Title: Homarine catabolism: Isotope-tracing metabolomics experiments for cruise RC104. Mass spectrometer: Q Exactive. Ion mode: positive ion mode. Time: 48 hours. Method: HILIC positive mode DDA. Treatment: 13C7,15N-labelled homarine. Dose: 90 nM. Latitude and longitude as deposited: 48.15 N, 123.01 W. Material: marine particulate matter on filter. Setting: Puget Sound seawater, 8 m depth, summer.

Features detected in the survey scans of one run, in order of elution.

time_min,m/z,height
0.33,83.0556,1.2e4
0.39,195.1224,9.9e3
0.48,83.0557,1.0e4
0.48,195.1227,8.1e3
0.68,347.3053,8.5e3
0.81,195.1226,8.1e3
0.81,213.0944,8.0e3
0.96,83.0659,1.0e4
0.98,195.1225,8.3e3
1.13,124.0419,1.3e4
1.25,127.0866,9.5e3
1.33,586.2701,2.5e4
1.33,293.1904,2.1e4
1.33,165.0701,9.2e3
1.35,432.2377,4.1e4
1.35,460.2685,2.5e4
1.35,243.6842,2.0e4
1.35,415.2109,1.9e4
1.35,451.2363,1.7e4
1.35,406.2219,7.6e3
1.38,668.3481,8.7e3
1.40,564.3008,9.7e3
1.43,514.2854,6.5e4
1.43,243.1826,5.7e4
1.43,682.3637,7.6e3
1.45,378.2632,1.6e4
1.45,308.2215,1.5e4
1.45,336.2529,9.9e3
1.45,410.1650,9.9e3
1.45,494.2953,9.3e3
1.45,594.3115,8.4e3
1.45,580.2958,8.1e3
1.48,263.1638,3.5e4
1.48,380.2790,2.4e4
1.48,249.2057,1.5e4
1.48,436.2172,1.5e4
1.48,442.3370,1.4e4
1.48,265.1795,1.3e4
1.48,433.2410,1.0e4
1.50,364.1960,6.3e4
